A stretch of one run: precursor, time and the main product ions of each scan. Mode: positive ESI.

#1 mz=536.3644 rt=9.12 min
87.0457:14.1,100.0793:7.8,101.0740:64.8,102.0669:6.3,131.0555:7.5,198.9079:15.8,227.1986:11.5,233.1678:7.2,252.2359:10.1,255.2291:7.5,263.0212:7.5,270.3138:8.1,281.2974:8.6,282.2798:73.2,283.2621:7.2,299.3015:20.8,382.8302:11.2,395.3591:7.8,419.1939:7.2,435.0474:7.5,459.2296:8.6,464.2398:8.1,481.2063:10.4,513.2358:6.9,519.4587:9.8,533.3618:10.9,534.5455:7.2,536.3597:100.0

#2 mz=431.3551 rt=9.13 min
83.0902:2.2,98.9858:100.0,107.0647:2.1,116.9949:4.5,127.1513:2.4,132.9907:2.0,165.0889:6.7,167.0718:19.4,177.0923:3.0,181.0887:2.1,193.0685:2.0,193.0889:3.8,207.1039:4.1,267.1730:4.1,290.8560:2.6,291.1960:2.0,429.2837:2.8,431.3545:26.8

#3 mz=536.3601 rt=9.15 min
133.0916:10.6,137.1094:13.2,184.9288:11.9,198.9083:63.4,199.9103:14.1,230.9885:11.9,280.2649:12.8,281.2985:15.4,282.2811:44.0,283.2825:35.7,287.0868:10.6,299.0739:11.9,322.1575:9.7,345.0654:11.0,371.0987:9.7,382.3578:12.3,419.5100:13.2,431.3200:10.6,433.3379:9.3,479.3270:8.4,479.3571:14.1,499.2733:11.9,520.5347:11.0,533.3315:8.4,533.5546:8.4,534.2753:10.6,534.5822:9.7,536.3611:100.0

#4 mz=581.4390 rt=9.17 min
86.0978:2.3,98.9860:6.4,109.1026:2.5,134.0930:3.0,137.1307:2.3,145.1231:2.6,147.0560:2.8,149.0822:5.9,165.1645:3.3,282.2794:5.9,283.2573:2.4,284.2785:2.3,296.2848:1.9,310.3210:6.0,311.1477:2.8,324.2915:2.1,341.3205:2.1,342.3143:2.3,342.8484:3.4,367.3620:2.1,382.2625:2.3,435.3615:2.7,436.3874:3.7,493.3025:2.3,579.2574:5.5,579.4171:3.1,579.5516:6.2,581.4374:100.0

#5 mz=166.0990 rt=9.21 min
109.0861:3.2,124.0893:85.8,125.0840:3.9,139.0857:2.8,166.0990:100.0

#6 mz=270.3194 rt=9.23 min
85.1031:12.0,156.0074:1.8,188.0667:1.9,190.1057:2.0,198.1044:2.0,212.1162:2.0,223.1291:1.7,226.2451:1.7,253.1068:1.4,255.1137:1.3,270.3163:100.0

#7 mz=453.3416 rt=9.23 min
98.9781:5.7,187.0383:23.2,188.0421:9.7,244.9861:5.5,259.1763:6.4,267.1758:14.0,282.2813:4.1,353.1889:3.5,386.9869:3.9,415.2513:3.9,434.4365:4.5,451.2182:5.7,453.3366:100.0

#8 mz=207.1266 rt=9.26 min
83.0641:10.6,135.0949:4.2,139.0445:5.8,148.0929:12.2,150.1037:7.5,161.1077:7.8,164.1109:4.2,165.1128:24.4,166.1072:8.9,207.1255:100.0

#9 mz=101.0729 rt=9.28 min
100.0780:10.2,100.1121:6.4,101.0725:100.0

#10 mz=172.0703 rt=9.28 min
113.0361:7.4,129.8884:9.4,130.0617:100.0,130.8668:5.2,172.0712:32.9

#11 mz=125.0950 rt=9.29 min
83.0623:63.1,84.0451:100.0

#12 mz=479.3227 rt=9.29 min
80.9776:3.6,85.1022:5.1,98.9860:100.0,99.1191:4.6,124.9366:3.9,169.2026:5.6,210.1458:2.9,221.0688:4.6,267.1743:15.6,284.2585:4.1,297.1240:5.1,310.3267:4.1,342.1104:3.6,407.2950:4.3,432.3508:4.3,435.3593:9.0,466.3940:3.1,476.2731:3.9,477.3124:4.9,479.3240:28.9

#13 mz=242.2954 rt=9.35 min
85.1011:100.0,224.0612:51.9,225.0697:40.7

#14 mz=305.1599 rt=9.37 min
91.0580:6.9,138.9072:5.4,155.0525:7.1,163.1484:4.7,209.0571:4.7,212.2308:3.9,248.0982:3.4,303.1407:5.0,305.1576:100.0

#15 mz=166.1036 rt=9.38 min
83.0633:4.8,84.0481:16.5,124.0886:100.0,125.0725:17.3,125.0884:12.8,135.0843:4.8,148.0891:7.6,150.0625:4.4

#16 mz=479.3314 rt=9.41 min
87.0429:4.8,98.9858:86.2,124.9372:5.3,142.9468:5.6,159.1212:11.2,256.2979:8.4,267.1686:11.8,299.0661:6.5,311.0875:6.7,323.0126:4.8,392.1796:5.3,432.3544:4.8,436.3690:12.4,437.3484:7.6,463.2281:5.3,465.3811:4.5,477.2927:4.8,477.3476:7.9,479.3270:100.0

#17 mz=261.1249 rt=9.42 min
90.9774:96.0,191.0893:64.0,206.1201:100.0

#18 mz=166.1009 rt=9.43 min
83.0632:3.5,123.0859:2.6,124.0520:5.2,124.0888:100.0,125.0727:3.9,148.0866:7.8,164.1153:2.1,166.0990:98.9

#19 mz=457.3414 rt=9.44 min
148.0389:8.4,162.0989:9.5,289.1569:7.6,290.1605:5.0,296.9777:7.0,358.3362:6.2,372.9617:6.2,406.2737:5.6,455.3053:7.0,455.3526:9.0,457.3456:100.0

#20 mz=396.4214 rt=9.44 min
89.0641:4.9,116.1077:6.9,151.0299:6.7,158.1073:5.8,162.9933:6.9,173.1108:4.6,188.1200:5.1,312.3300:6.5,377.3040:4.9,393.4485:7.9,394.1645:7.9,394.2134:18.3,394.2545:11.3,394.3839:4.6,396.4240:100.0

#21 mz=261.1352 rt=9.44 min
96.0426:8.1,125.0682:5.1,200.2044:7.1,242.1665:4.6,259.1121:4.9,261.1320:100.0

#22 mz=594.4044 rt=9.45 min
89.0621:4.0,109.1024:4.7,158.1012:3.7,201.0535:2.8,207.1352:3.3,233.0343:3.3,255.2337:11.3,258.8875:3.4,270.0813:3.0,281.0516:3.0,283.2650:5.4,309.3294:2.9,311.2777:4.0,311.3142:3.6,312.2955:3.9,322.2495:4.1,356.0754:6.3,382.9899:3.2,415.3481:4.4,417.2882:3.6,426.0166:3.0,479.3347:3.6,480.1569:3.4,563.5430:3.3,591.3765:11.2,592.2859:3.0,592.4254:5.5,594.4045:100.0

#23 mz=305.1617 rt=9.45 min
80.9513:6.2,136.0650:4.8,168.0402:6.2,303.1566:24.7,305.1579:100.0

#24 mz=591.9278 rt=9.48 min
87.0465:23.1,90.9830:24.1,95.0874:22.2,154.0879:25.9,227.1990:45.4,228.2124:23.1,252.9703:26.9,255.2330:49.1,256.8967:25.0,280.9952:23.1,283.2650:100.0,308.2724:21.3,309.3047:25.0,310.3181:32.4,337.2722:29.6,352.8127:21.3,425.2025:22.2,474.2315:23.1,487.2842:25.9,570.6665:33.3,588.3916:50.9,588.5496:35.2,589.4000:87.9,589.5565:52.8,591.9225:40.7

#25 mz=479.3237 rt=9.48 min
80.9512:10.3,98.9859:100.0,137.0043:5.6,142.9526:11.6,199.1642:7.5,226.2222:5.6,252.2765:5.3,267.1632:6.6,311.1464:8.8,353.9754:6.0,417.2447:6.3,420.2323:8.1,433.3431:9.7,435.3636:15.4,436.2862:5.0,436.3578:11.0,437.3868:14.7,443.1792:11.0,465.3868:6.3,471.2458:8.5,477.2410:8.5,479.3254:86.2

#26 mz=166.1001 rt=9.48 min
83.0645:3.8,84.0460:5.5,106.0712:3.4,123.0899:6.1,124.0628:3.1,124.0885:89.0,124.9575:3.4,125.0731:9.1,126.0862:3.2,148.0893:8.8,149.0850:4.3,150.0699:1.9,166.0979:100.0

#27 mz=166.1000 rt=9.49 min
83.0635:3.0,84.0482:4.9,123.0834:2.8,124.0887:74.7,125.0706:5.7,125.0882:4.2,148.0891:4.8,149.0888:2.5,166.0983:100.0

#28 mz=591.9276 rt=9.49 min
109.1211:34.6,127.0443:25.9,173.1596:34.6,190.9170:39.5,193.1167:33.3,198.9133:30.9,227.2047:58.0,239.2373:32.1,253.0206:34.6,255.2239:62.9,283.2644:62.9,290.1791:43.2,309.3215:35.8,310.3061:100.0,311.3148:25.9,425.2960:28.4,473.4409:27.1,503.3196:39.5,531.3041:30.9,587.5106:46.9,588.4013:27.1,588.5547:43.2,589.4066:71.6,589.4371:54.3,589.9482:67.9,590.3966:39.5

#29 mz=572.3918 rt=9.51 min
125.0739:7.2,133.0922:12.6,139.0991:7.5,221.1413:6.7,227.1994:18.2,278.0439:7.5,283.2657:13.4,303.8222:4.8,310.1517:4.8,350.9861:5.6,393.3245:4.8,426.2034:5.6,437.2089:6.4,461.8504:5.1,471.3215:5.6,472.2412:6.7,511.2871:6.1,525.4008:4.8,551.3242:5.1,563.5111:5.9,569.3103:6.4,569.4034:7.8,570.3087:9.4,570.4971:5.6,570.5894:6.1,570.7189:5.9,572.3940:100.0

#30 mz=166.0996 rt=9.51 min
83.0575:1.6,84.0455:3.4,123.9460:1.3,124.0889:57.7,125.0885:8.7,131.0647:2.4,137.0880:1.8,150.0702:4.3,155.9661:1.9,166.0989:100.0

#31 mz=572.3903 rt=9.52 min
81.0315:2.9,109.0661:2.3,134.0871:3.2,140.0685:3.4,157.1125:2.7,183.1842:2.8,227.2010:4.3,228.1977:2.8,255.2352:5.6,256.0054:3.3,280.1969:3.9,283.2704:7.1,284.2592:2.8,284.2735:3.4,369.2631:2.7,371.2101:3.0,377.1912:4.6,381.2595:3.5,381.8887:2.8,420.2300:3.0,569.3116:4.5,569.4581:6.5,569.9099:5.2,570.2636:2.8,570.4228:7.1,570.8632:6.3,572.3911:100.0

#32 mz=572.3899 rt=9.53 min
87.0391:2.8,99.0828:2.0,121.0686:1.9,169.1173:2.8,227.1964:9.1,228.1835:2.7,228.2075:2.4,255.2332:3.1,283.2622:3.3,293.2067:1.8,315.2780:1.7,331.2903:3.1,463.2507:1.7,480.7366:2.5,485.2952:1.8,498.0052:2.0,537.3392:2.7,538.4205:1.6,562.2423:1.8,564.0854:2.6,569.3188:5.8,569.5154:2.4,569.9178:5.2,570.3099:2.2,570.3870:2.2,570.4813:1.7,570.7156:5.0,572.3922:100.0

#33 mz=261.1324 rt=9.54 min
90.9776:13.2,126.0285:5.9,177.1458:7.0,188.1062:5.1,189.0728:4.8,253.0766:10.1,261.1332:100.0

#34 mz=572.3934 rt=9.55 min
97.1029:3.2,98.9851:4.3,131.1056:3.4,134.0895:4.7,139.0930:3.0,167.0779:3.5,176.1439:5.3,215.1358:3.4,227.1971:3.0,231.1757:3.2,280.9779:3.0,283.2877:4.9,310.2899:3.2,310.3155:3.4,339.8880:3.8,371.2256:5.6,377.2926:4.3,503.2609:3.5,527.9858:3.0,546.1043:3.4,569.3190:11.0,569.4985:3.5,569.5308:3.2,570.4200:4.6,570.4668:10.4,570.5350:3.5,570.8563:5.5,572.3930:100.0

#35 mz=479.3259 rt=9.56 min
95.0877:6.5,98.9857:45.4,100.9909:5.3,116.9989:17.8,124.9347:5.3,184.8926:6.2,200.1729:5.8,227.1997:6.7,247.1414:4.4,267.1726:5.6,309.0717:6.5,311.1334:18.5,336.9928:3.7,345.0248:4.2,355.0289:4.4,435.3641:7.4,437.3575:4.9,459.2827:5.6,464.2083:4.6,466.3962:5.8,479.3244:100.0

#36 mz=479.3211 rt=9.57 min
83.0623:7.1,98.9860:60.9,124.9455:5.7,151.1530:8.8,220.1763:5.9,267.1725:14.0,268.1753:5.4,284.2693:6.9,311.1311:17.2,312.1376:17.2,313.1341:7.4,315.2980:5.7,324.3338:4.7,345.0175:6.4,359.9762:5.4,431.3468:9.8,435.3665:8.8,436.3576:4.2,436.3851:6.9,477.4111:4.7,479.3278:100.0

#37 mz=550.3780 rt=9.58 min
97.1042:12.2,98.9853:11.9,117.0934:9.2,118.0879:7.1,173.0966:14.6,216.9236:7.8,223.0545:9.5,227.1988:11.6,281.2980:6.5,285.0063:8.5,291.2054:6.1,311.1344:6.5,323.1637:6.1,352.7967:6.1,383.0731:6.1,397.8737:6.1,430.2704:10.9,434.2859:7.5,472.7935:7.1,479.3237:31.3,480.3306:26.2,536.4590:8.2,547.3853:19.7,548.3198:9.2,548.3510:6.8,548.4933:14.3,548.6108:11.6,550.3757:100.0

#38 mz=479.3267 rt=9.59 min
98.9864:27.4,108.0594:3.9,124.9369:4.1,133.0999:4.2,137.1420:4.2,140.0092:3.4,142.9455:3.2,142.9888:3.8,168.0407:3.5,195.9671:3.4,213.1061:3.6,253.1018:4.1,267.1772:2.9,311.1424:10.4,314.3138:3.1,431.3478:4.7,435.1668:3.6,435.2381:2.3,435.3568:4.5,446.2871:2.3,477.2870:2.6,479.3224:100.0

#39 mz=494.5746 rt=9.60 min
98.9885:100.0,133.1015:19.6,175.9840:15.2,242.2946:14.3,267.1761:16.1,270.3082:20.5,311.1335:16.1,348.6610:17.0,392.2859:17.0,435.3642:14.3,436.3593:26.8,437.1965:17.0,449.3769:17.9,457.3014:25.9,492.5595:33.9

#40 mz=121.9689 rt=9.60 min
105.0425:57.2,121.9695:100.0

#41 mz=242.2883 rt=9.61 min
85.1020:9.3,86.1080:7.5,202.1363:4.9,242.2852:100.0

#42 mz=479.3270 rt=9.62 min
85.1058:2.8,87.0454:3.4,98.9868:31.4,101.0686:5.2,124.9393:12.6,147.0216:3.4,208.1062:3.3,227.2565:3.4,267.1750:8.9,285.2590:3.0,308.8108:4.0,308.9368:2.7,311.1343:3.4,311.3023:3.1,312.0617:3.0,320.0173:3.9,391.1909:3.3,411.1398:2.8,412.4906:2.8,431.3645:4.8,435.3643:7.1,436.3636:3.4,459.3354:2.5,477.2685:3.7,477.4571:3.7,479.3288:100.0

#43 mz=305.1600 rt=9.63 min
137.0333:2.7,168.0331:4.3,190.0152:4.8,193.0618:3.6,212.2400:3.9,213.2398:7.3,217.1654:2.7,258.0135:5.3,259.1672:3.7,303.1031:5.1,303.1400:3.1,305.1587:100.0

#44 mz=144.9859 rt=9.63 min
103.0520:4.4,103.9614:3.7,104.0483:4.0,116.9722:2.5,121.9685:100.0,131.9644:22.1,144.9844:25.4

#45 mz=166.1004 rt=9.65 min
83.0623:4.7,113.0718:2.7,123.0297:3.7,124.0884:92.1,125.0753:7.3,139.0908:2.2,148.0884:8.8,152.0941:2.7,166.0995:100.0

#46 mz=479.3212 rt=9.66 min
98.9847:25.9,124.9362:3.9,126.9756:2.7,161.1410:2.5,196.9814:2.9,216.9236:2.0,267.1695:5.9,278.2210:2.0,311.1342:7.7,311.3020:3.0,333.3582:2.7,345.2339:3.5,419.2827:2.7,435.3187:2.7,436.9767:2.2,477.0638:2.6,477.3117:3.1,477.4288:4.6,479.3256:100.0

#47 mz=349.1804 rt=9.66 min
181.9515:5.7,190.0096:7.0,250.0729:5.2,279.1036:7.3,333.1589:4.4,347.1510:6.0,347.1837:5.2,349.1841:100.0

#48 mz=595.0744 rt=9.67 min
101.1155:10.4,119.0882:7.4,190.9018:8.2,193.1313:13.0,227.2094:7.1,233.8234:10.8,234.0315:6.7,251.1753:15.6,310.3107:17.5,311.3203:11.5,369.2448:5.9,428.9723:7.8,479.3216:9.7,523.3574:9.3,529.3295:7.4,553.0032:17.5,578.4596:8.6,587.4164:13.8,591.8865:7.8,593.3231:5.9,593.3714:9.7,593.4811:23.0,595.0760:100.0

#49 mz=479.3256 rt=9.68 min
80.9493:2.5,86.1061:2.5,98.9668:5.1,98.9864:38.6,170.0329:4.5,179.1819:3.9,241.0161:3.3,266.0687:2.2,311.1352:11.0,327.1900:2.6,343.2236:2.9,419.1749:3.2,419.2564:2.5,435.3446:4.0,436.3527:3.2,450.4209:3.3,477.2362:2.6,479.3239:100.0

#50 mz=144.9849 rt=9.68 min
86.0638:4.1,101.0745:6.7,103.0530:10.1,104.0496:8.2,121.9696:100.0,122.0224:4.1,128.0445:6.7,131.9640:27.3,144.9829:46.0

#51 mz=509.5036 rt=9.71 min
111.0285:7.0,124.0795:8.7,168.0431:5.1,178.1158:5.3,203.0654:5.6,215.1637:6.5,253.2653:30.0,254.2487:52.3,255.2481:9.0,256.9165:5.1,271.2763:13.1,272.2751:6.3,281.3025:14.0,282.2827:43.1,283.2820:10.9,299.3134:7.0,309.3221:5.1,311.3204:5.3,327.3512:6.8,329.1846:6.5,462.0810:4.6,465.3768:4.6,480.1135:6.1,491.5125:7.5,506.3404:6.1,507.2418:5.1,507.8490:4.8,509.5080:100.0

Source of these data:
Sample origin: Homo sapiens
Instrument: maXis
Study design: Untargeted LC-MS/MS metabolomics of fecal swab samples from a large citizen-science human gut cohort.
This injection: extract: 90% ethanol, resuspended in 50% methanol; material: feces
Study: AmericanGut3K dataset
MassIVE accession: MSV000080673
